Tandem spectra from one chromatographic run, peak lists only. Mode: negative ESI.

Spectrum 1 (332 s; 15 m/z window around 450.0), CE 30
**very strong** 57.0332 / 146.9599 / 174.9553 / 325.1845 / 389.2549
**strong** 50.1700 / 52.6499 / 58.1558 / 59.0125 / 61.9868 / 75.0768 / 76.6103 / 85.0054 / 87.0072 / 97.0646 / 101.6939 / 103.8728 / 109.1349 / 117.9886 / 151.5764 / 196.9436 / 236.9060 / 264.9015 / 269.6026 / 282.9092 / 351.9346 / 379.1048
**medium** 52.6356

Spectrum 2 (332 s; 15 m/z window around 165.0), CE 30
**very strong** 68.9943
**strong** 116.9271
**medium** 102.9873 / 115.0750 / 130.9822 / 136.9310
**weak** 104.9852 / 108.9360 / 111.0803 / 114.9329 / 117.9271 / 118.9648 / 131.9829 / 132.9802 / 138.9280 / 142.9235 / 146.9602 / 147.0440 / 153.0905 / 154.9463 / 159.0651 / 160.9344 / 162.8388 / 163.8388 / 164.9264

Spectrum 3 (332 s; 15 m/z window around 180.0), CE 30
**very strong** 146.9599
**strong** 118.9649
**medium** 177.0182
**weak** 116.9271 / 125.0957 / 133.0281 / 147.9633 / 150.9528 / 154.9459 / 174.9550

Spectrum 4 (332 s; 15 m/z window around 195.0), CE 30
**very strong** 61.9869 / 139.1116
**strong** 58.9932 / 99.9243 / 168.9619 / 183.1013
**medium** 57.0331 / 57.9967 / 59.0123 / 87.0073 / 115.9192 / 125.0232 / 125.0951 / 135.0435 / 142.9239 / 153.0908 / 154.9460 / 155.1067 / 156.9422 / 160.9756 / 163.0025 / 176.8931 / 177.9017 / 191.0151 / 194.9050
**weak** 129.0546 / 172.9330 / 186.9732

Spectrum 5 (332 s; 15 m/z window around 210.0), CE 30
**very strong** 180.9648
**strong** 142.9239 / 144.0076 / 197.9910
**medium** 116.9274 / 152.9698 / 159.0073 / 160.9340 / 178.9097 / 181.9659 / 182.9619 / 204.0295 / 207.0114
**weak** 57.0333 / 59.0122 / 118.9646 / 130.0160 / 131.0121 / 134.9593 / 141.9269 / 143.0483 / 148.9557 / 162.9541 / 171.0187 / 177.9018 / 182.9775 / 199.8499 / 207.1382

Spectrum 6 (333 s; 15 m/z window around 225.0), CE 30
**very strong** 142.9236 / 194.9806 / 196.9428 / 225.1848
**strong** 115.9193 / 130.9821 / 132.9805 / 146.9598 / 158.9777 / 166.9853 / 177.9020 / 178.9320 / 180.9644 / 196.9942 / 198.9392 / 218.0306 / 219.0274
**medium** 57.0333 / 87.0073 / 97.0642 / 116.9272 / 141.9271 / 148.9752 / 164.9263 / 170.9435 / 177.0187 / 195.9821 / 223.0952

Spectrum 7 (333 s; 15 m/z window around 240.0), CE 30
**very strong** 146.9599 / 174.9549
**medium** 87.0074 / 118.9649 / 181.1591 / 196.9419 / 225.1486
**weak** 57.0333 / 59.0123 / 68.9941 / 79.9558 / 97.0645 / 103.0003 / 116.9273 / 136.9312 / 142.9239 / 154.9466 / 164.9260 / 173.0238 / 178.9323 / 194.9049 / 210.9592 / 212.9542 / 223.0285 / 236.9855 / 237.1862 / 239.2022 / 240.0483

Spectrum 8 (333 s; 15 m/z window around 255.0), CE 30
**very strong** 255.2327
**medium** 59.0123 / 115.9192 / 130.0160 / 131.0121 / 253.0500 / 255.1972
**weak** 57.0330 / 83.0488 / 87.0070 / 97.0644 / 104.9827 / 111.0801 / 116.9197 / 116.9272 / 129.0196 / 130.9424 / 132.9785 / 142.9232 / 146.9600 / 208.0756 / 210.9045 / 212.8996 / 213.0076 / 218.0299 / 226.9549 / 238.9002 / 250.1447

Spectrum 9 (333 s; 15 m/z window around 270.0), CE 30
**very strong** 134.0360 / 269.0452
**strong** 121.0281 / 127.1114
**medium** 96.9586 / 117.0333 / 147.0076 / 149.0226 / 151.0024 / 233.1533 / 265.1476 / 269.2117 / 270.0489
**weak** 57.0331 / 59.0123 / 87.0070 / 107.0124 / 119.0487 / 130.0157 / 130.9822 / 131.0122 / 135.0435 / 138.9271 / 146.9597 / 180.9650 / 208.9607 / 225.0547 / 225.2213

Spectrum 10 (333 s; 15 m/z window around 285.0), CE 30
**very strong** 146.9599 / 283.2633
**strong** 130.9825 / 174.9551 / 285.0408
**medium** 96.9585 / 102.9871 / 118.9649 / 120.9605 / 132.9805 / 133.0280 / 134.0349 / 135.0392 / 148.9552 / 158.9778 / 255.0297 / 284.2670
**weak** 59.0124 / 106.0394 / 127.1116 / 136.9314 / 161.0712 / 180.9659 / 194.9807 / 281.2487 / 283.0253 / 283.2317 / 285.2071

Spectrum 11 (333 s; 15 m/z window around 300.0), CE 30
**very strong** 146.9599
**strong** 174.9550
**medium** 118.9648 / 183.0106 / 297.1525 / 297.2429 / 299.2580
**weak** 57.0331 / 87.0074 / 96.9586 / 108.0203 / 109.0281 / 136.9310 / 138.9280 / 164.9262 / 166.9232 / 175.9584 / 196.9433 / 269.1189 / 298.1566 / 298.2473 / 299.0948 / 300.2627

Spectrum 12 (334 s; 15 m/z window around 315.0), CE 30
**very strong** 311.1683
**strong** 183.0111
**medium** 146.9597 / 161.0710 / 166.0616 / 174.9549 / 184.0179 / 312.1714
**weak** 57.0331 / 59.0122 / 61.9869 / 87.0071 / 96.9584 / 97.0644 / 99.0438 / 118.9645 / 134.0346 / 150.9522 / 185.0079 / 197.0270 / 199.1690 / 220.9282 / 236.9040 / 237.0876 / 264.9028 / 311.2592 / 313.1660 / 313.2744

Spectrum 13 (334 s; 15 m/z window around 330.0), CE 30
**very strong** 325.1839
**strong** 183.0109
**medium** 184.0150 / 218.1290 / 326.1871
**weak** 57.0331 / 59.0123 / 87.0070 / 97.0640 / 111.0553 / 122.0595 / 134.0359 / 146.9598 / 150.0551 / 166.9925 / 176.0584 / 178.0494 / 188.1188 / 197.0272 / 210.9041 / 219.1127 / 219.1324 / 234.1245 / 238.9004 / 256.9059 / 262.1195 / 327.1834 / 327.2535

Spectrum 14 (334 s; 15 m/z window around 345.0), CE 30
**very strong** 339.2893
**strong** 183.0110 / 339.1996
**medium** 146.9601 / 180.9650 / 340.2012 / 340.2933 / 341.3047
**weak** 57.0331 / 59.0123 / 87.0072 / 96.9582 / 134.0360 / 136.9315 / 148.9561 / 174.9549 / 184.0172 / 186.9144 / 196.9422 / 208.9591 / 214.9081 / 222.9613 / 256.8674 / 266.9336 / 283.2615 / 309.2433 / 310.9235 / 316.8713

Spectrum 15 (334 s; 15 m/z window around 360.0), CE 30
**very strong** 146.9602 / 196.9424 / 224.9375
**strong** 87.0071 / 174.9552 / 180.9654 / 195.0472 / 236.9069 / 264.9009 / 326.9004
**medium** 52.2619 / 57.0330 / 58.8969 / 59.0123 / 64.4156 / 120.5889 / 148.9558 / 164.9257 / 171.0194 / 178.9319 / 183.0112 / 194.9816 / 220.9276 / 254.8729 / 256.6808 / 264.8735 / 308.8904

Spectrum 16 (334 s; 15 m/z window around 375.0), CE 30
**very strong** 146.9601 / 174.9548
**strong** 210.0708 / 236.9053 / 264.9008 / 311.1666
**medium** 57.0332 / 59.0124 / 87.0074 / 97.0643 / 108.0554 / 164.9254 / 196.9426 / 210.9588 / 280.8962 / 304.9112 / 326.9015 / 373.1843
**weak** 51.6162 / 58.6551 / 71.8135 / 73.0282 / 75.4427 / 85.9929 / 91.7710 / 115.9196

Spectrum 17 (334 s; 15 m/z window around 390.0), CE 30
**very strong** 57.0331 / 325.1850
**strong** 59.0124 / 87.0071 / 115.9193 / 146.9599 / 174.9550 / 236.9073 / 238.8990 / 264.8997 / 387.2790
**medium** 68.2140 / 73.0281 / 81.4308 / 87.7125 / 91.7551 / 95.0494 / 97.0646 / 100.5835 / 113.0596 / 136.9309 / 140.0723 / 152.4237 / 162.6758 / 290.0383 / 326.9014 / 339.6399 / 365.8893

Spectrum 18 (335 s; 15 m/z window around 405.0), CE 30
**very strong** 146.9601
**strong** 57.0331 / 80.9637 / 87.0073 / 148.9552 / 174.9548 / 250.9186 / 259.0858 / 339.1994 / 339.2921 / 389.2525
**medium** 51.0598 / 83.4420 / 164.9265 / 169.6463 / 180.9648 / 183.0123 / 185.8144 / 215.8734 / 229.0752

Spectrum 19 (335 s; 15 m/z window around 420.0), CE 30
**very strong** 146.9598 / 174.9545
**strong** 57.0331 / 87.0076 / 99.9243 / 264.9012 / 280.8959 / 326.9015
**medium** 59.0123 / 91.7555 / 96.9590 / 97.0647 / 111.9207 / 118.9651 / 134.0359 / 134.3970 / 136.9311 / 148.9559 / 164.9259 / 176.8945 / 177.9019 / 180.9651 / 213.0560 / 248.9241 / 254.8704 / 277.1443 / 278.9139 / 381.1950

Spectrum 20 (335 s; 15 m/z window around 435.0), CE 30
**very strong** 146.9599 / 174.9549
**medium** 59.0123 / 87.0073 / 161.0710 / 164.9266 / 166.0615 / 264.9011 / 304.9134 / 311.1685 / 340.9156
**weak** 57.0333 / 57.0453 / 64.9191 / 75.6228 / 80.9367 / 85.5537 / 91.7615 / 97.0643 / 99.9239 / 134.0347 / 146.8049 / 285.0964

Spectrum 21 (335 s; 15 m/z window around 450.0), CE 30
**very strong** 87.0074 / 99.9244 / 174.9546 / 196.9431
**strong** 57.0332 / 59.0124 / 64.0616 / 64.4269 / 66.2246 / 77.3562 / 81.0322 / 97.0641 / 102.9709 / 113.0596 / 118.1372 / 146.9601 / 157.6258 / 264.8995 / 325.1824 / 356.9797 / 368.5038 / 389.2546 / 407.2670

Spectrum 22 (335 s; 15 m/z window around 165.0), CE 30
**very strong** 68.9943
**strong** 116.9271
**medium** 102.9873 / 115.0751 / 130.9823 / 136.9310
**weak** 94.9789 / 104.9851 / 108.9362 / 111.0802 / 117.9272 / 118.9649 / 132.9803 / 138.9282 / 142.9236 / 146.9599 / 147.0437 / 159.0651 / 160.9343 / 163.8390

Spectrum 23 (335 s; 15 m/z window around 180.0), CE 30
**very strong** 146.9600
**strong** 118.9649
**medium** 177.0182
**weak** 116.9273 / 125.0957 / 133.0281 / 147.9632 / 150.9534 / 154.9463 / 174.9550

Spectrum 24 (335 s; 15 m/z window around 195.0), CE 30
**very strong** 139.1116
**strong** 58.9932 / 61.9869 / 99.9241 / 168.9617 / 183.1013
**medium** 57.0330 / 57.9967 / 87.0071 / 115.9193 / 135.0439 / 142.9234 / 154.9466 / 155.1065 / 170.9361 / 177.9015 / 182.9773 / 191.0136 / 191.1060 / 194.9051 / 195.0477
**weak** 59.0122 / 129.0541 / 140.1148 / 144.8651 / 146.8618 / 160.9761 / 190.9976

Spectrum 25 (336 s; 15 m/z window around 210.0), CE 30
**very strong** 144.0079 / 180.9648
**strong** 142.9236 / 197.9906
**medium** 57.0330 / 116.9271 / 152.9699 / 171.0189 / 172.0025 / 178.9103 / 181.9650 / 182.9623 / 182.9776 / 204.0297 / 207.0110
**weak** 59.0122 / 118.9646 / 131.0119 / 134.9585 / 141.9273 / 145.0113 / 158.0112 / 159.0069 / 160.9338 / 162.9545 / 171.1011 / 199.8505 / 207.1381

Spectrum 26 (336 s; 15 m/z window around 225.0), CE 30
**very strong** 142.9233 / 196.9427 / 225.1857
**strong** 130.9822 / 136.9310 / 166.9854 / 180.9647 / 194.9810 / 196.9938 / 218.0301 / 219.0273
**medium** 57.0330 / 87.0071 / 99.9243 / 115.9195 / 116.9273 / 118.9642 / 132.9805 / 141.9273 / 146.9602 / 152.9328 / 152.9690 / 164.9263 / 177.0185 / 177.9020 / 178.9325 / 195.9817 / 198.9385

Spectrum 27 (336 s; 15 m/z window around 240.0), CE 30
**very strong** 146.9599
**strong** 174.9550
**medium** 87.0072 / 118.9648 / 142.9236 / 196.9423
**weak** 57.0331 / 59.0124 / 68.9942 / 79.9559 / 97.0642 / 103.0001 / 111.0802 / 116.9269 / 145.0282 / 154.9464 / 164.9266 / 181.1592 / 194.9264 / 197.0299 / 210.9590 / 212.9546 / 225.1493 / 233.1537 / 236.9856 / 239.0676 / 239.2013 / 240.0491

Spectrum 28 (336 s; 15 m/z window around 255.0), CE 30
**very strong** 255.2325
**medium** 115.9194 / 130.0159 / 131.0123 / 253.0510 / 255.1971
**weak** 57.0331 / 59.0123 / 61.9868 / 79.9557 / 83.0488 / 87.0072 / 91.7617 / 97.0642 / 116.9271 / 119.9682 / 125.0952 / 129.0195 / 146.9594 / 178.9101 / 210.9043 / 212.9001 / 217.0342 / 218.0299 / 225.1494 / 238.8990 / 250.1437 / 253.2167

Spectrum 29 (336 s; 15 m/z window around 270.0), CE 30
**very strong** 134.0359 / 269.0450
**strong** 121.0281 / 127.1115
**medium** 96.9587 / 117.0331 / 146.9600 / 147.0074 / 149.0231 / 151.0025 / 265.1476 / 269.2116 / 270.0486
**weak** 57.0330 / 59.0122 / 73.0280 / 87.0075 / 107.0122 / 107.0486 / 119.0484 / 130.9821 / 131.0122 / 135.0443 / 138.9269 / 180.9647 / 208.9599 / 225.2216 / 233.1536

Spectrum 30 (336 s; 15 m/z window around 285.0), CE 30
**very strong** 146.9601 / 174.9550 / 283.2635
**strong** 130.9824 / 285.0402
**medium** 102.9874 / 118.9650 / 120.9605 / 132.9806 / 133.0282 / 134.0348 / 148.9556 / 158.9778 / 161.0713 / 164.9271 / 255.0298 / 283.2309 / 284.2671
**weak** 57.0331 / 59.0124 / 96.9586 / 106.0396 / 136.9310 / 151.0024 / 194.9806 / 196.9427 / 212.0477 / 281.2484

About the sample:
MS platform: Thermo Q Exactive Orbitrap
Material: small molecule standard mixes
Method: negative ion mode, C18 reversed phase
Run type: standard
Sample: chromatography: Reversed phase; Thermo Hypersil GOLD aQ C18 (100 x 2.1mm,1.9um); pulldowngroup: standards; sample source: standards (STD)
Title: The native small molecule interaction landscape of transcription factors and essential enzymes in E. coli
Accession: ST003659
